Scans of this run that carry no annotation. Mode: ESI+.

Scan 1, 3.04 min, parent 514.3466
71.043	19
80.952	17
81.021	20
95.039	41
96.041	21
97.049	12
105.019	21
107.033	15
112.027	15
119.033	15
124.019	20
135.065	14
144.021	17
146.060	21
147.065	20
161.040	17
175.050	18
177.054	14
192.087	25
200.051	40
211.088	15
253.092	15
261.109	28
286.049	17
330.194	13
358.221	15
435.287	15
440.265	47
440.283	25
441.270	30
452.310	100
453.306	48
453.324	25
454.313	14
468.297	24
473.226	18

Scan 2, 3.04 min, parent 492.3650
57.028	11
69.026	24
72.041	13
81.024	48
83.039	19
93.022	79
95.038	19
95.996	28
98.994	10
100.064	27
105.024	12
107.037	29
109.052	24
110.012	21
111.029	21
121.050	57
133.050	12
137.078	21
138.040	15
139.059	10
144.044	11
149.046	20
152.055	100
161.077	20
166.069	32
173.075	14
180.084	18
206.101	10
208.115	27
220.118	12
222.131	27
235.133	14
238.125	11
290.194	21
295.865	11
359.327	11

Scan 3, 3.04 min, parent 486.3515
67.010	25
71.001	24
84.030	21
85.016	22
94.996	23
95.039	47
104.059	23
109.052	23
110.010	25
128.054	44
133.050	55
135.069	33
138.078	35
140.054	54
142.030	21
147.059	20
152.054	23
161.079	25
166.069	100
178.065	32
180.084	24
198.095	36
203.062	24
213.105	77
214.024	20
227.109	39
231.097	42
241.139	27
246.105	39
325.154	37
346.177	50
347.181	25
347.198	37
361.200	23
384.194	20
409.290	28

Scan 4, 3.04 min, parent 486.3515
55.012	46
57.028	52
71.004	59
80.009	61
81.022	71
81.985	42
84.035	100
93.021	54
95.036	57
95.996	78
96.998	71
98.013	45
105.021	75
106.025	66
107.039	47
110.012	66
111.028	40
121.011	59
121.050	73
122.035	72
123.027	51
124.027	49
133.049	62
136.073	46
143.995	47
149.073	56
161.007	47
209.125	47
217.122	64
222.128	48
222.146	60
235.135	42
245.090	63
261.149	47
274.046	47
346.181	65

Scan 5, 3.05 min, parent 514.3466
67.048	34
73.058	33
74.063	38
79.046	28
81.062	30
93.064	25
95.076	33
105.060	68
106.065	28
106.995	18
107.076	55
109.092	19
111.036	19
114.095	17
121.093	44
122.084	24
137.134	24
144.073	93
145.078	17
148.071	21
203.119	18
235.199	22
237.089	21
239.205	22
258.183	30
270.175	22
299.142	31
305.267	19
353.158	19
371.193	24
393.165	18
452.339	100
453.340	62
453.398	20
454.371	26
496.330	31

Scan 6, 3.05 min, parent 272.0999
71.015	5
77.032	13
82.986	4
90.038	10
91.049	9
93.058	7
95.077	5
103.047	21
108.082	5
116.048	17
117.049	42
118.058	29
127.050	6
128.042	34
129.047	24
129.068	7
130.058	100
131.061	22
134.046	4
143.065	6
144.037	24
144.071	28
145.067	13
155.052	63
156.035	25
156.054	12
157.047	16
158.051	25
158.087	14
159.057	7
160.050	6
172.052	4
173.063	7
183.047	6
184.067	5
187.135	5

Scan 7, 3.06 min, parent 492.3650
54.976	12
57.030	18
69.026	18
81.026	36
83.038	9
85.019	12
93.024	65
95.037	27
95.998	16
100.065	100
101.066	11
104.057	36
105.021	31
107.037	35
110.007	10
111.031	22
121.049	35
129.018	11
135.063	14
140.057	10
140.091	11
144.010	9
147.065	10
152.056	34
156.025	14
159.060	17
192.083	9
192.121	11
194.096	13
210.146	9
222.128	37
254.757	9
272.151	10
314.051	9
340.203	8
472.940	12

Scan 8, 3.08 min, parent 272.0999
55.051	12
58.024	8
67.050	9
79.051	12
90.042	8
91.050	10
101.038	6
102.032	6
103.048	5
104.049	7
105.063	11
110.053	6
117.053	27
117.062	19
118.059	8
121.060	5
127.051	7
128.044	26
129.052	7
130.060	100
131.040	4
131.065	20
143.059	4
144.039	15
144.083	6
145.044	8
145.070	8
155.056	23
156.046	6
158.054	12
158.068	9
159.047	5
159.085	5
159.111	7
170.039	7
171.048	7

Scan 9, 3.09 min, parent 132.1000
51.012	22
53.027	9
55.004	4
55.932	5
58.054	100
59.062	5
63.012	5
65.025	21
66.021	5
77.026	18
78.030	9
79.039	3
89.025	7
91.043	14
102.030	3
103.038	7
104.033	3
105.055	3
117.041	4
130.002	2

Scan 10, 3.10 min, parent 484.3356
69.058	5
70.054	6
78.032	6
93.059	7
96.032	6
98.973	6
105.058	8
106.066	5
107.038	6
121.054	10
121.090	5
125.090	5
136.102	6
139.062	8
145.061	5
146.084	4
153.100	5
155.126	4
166.121	10
171.076	4
187.134	4
195.117	5
201.079	7
206.142	11
233.200	5
236.134	6
251.208	5
264.137	5
286.169	5
287.168	5
296.177	5
310.098	4
344.214	14
354.246	6
469.320	8
484.330	100

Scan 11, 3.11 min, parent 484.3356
67.046	5
69.065	6
95.082	4
105.066	6
109.091	5
116.100	4
121.091	8
133.092	5
144.077	3
156.053	4
161.122	6
177.122	4
185.060	8
190.094	6
214.127	3
220.160	5
222.985	4
225.107	6
236.119	5
250.188	6
264.168	3
266.016	6
281.187	5
286.163	7
330.239	3
336.061	5
344.216	19
345.146	4
345.215	5
346.220	6
346.252	3
365.328	4
397.285	4
411.304	6
466.324	7
484.333	100

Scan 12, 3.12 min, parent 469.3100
56.010	100
58.024	74
62.938	31
69.026	45
83.040	59
95.038	46
100.066	27
104.003	35
105.021	33
107.040	41
119.034	43
133.052	27
135.031	47
139.023	36
143.006	29
145.022	58
161.029	33
161.088	27
174.046	25
175.098	29
178.090	31
185.075	66
207.129	67
208.112	57
222.131	25
237.060	25
241.049	45
244.081	46
257.153	29
279.226	36
293.098	53
300.139	30
301.181	27
353.070	28
371.096	38
401.235	39

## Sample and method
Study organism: Marine sponges, algae and tunicates
Study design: The study prioritised one sponge extract containing a new alkaloid family.
Preparation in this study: Ethanol extracts partitioned with n-BuOH, analysed by UPLC-QTOF-MS/MS (Agilent 6545); pure compounds run as authentic standards.
Sample: extract: n-BuOH partition of EtOH extract; material: marine sponge n-BuOH extract; method: UPLC-QTOF MS/MS, Agilent 6545
Data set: Marine Specimens Lab
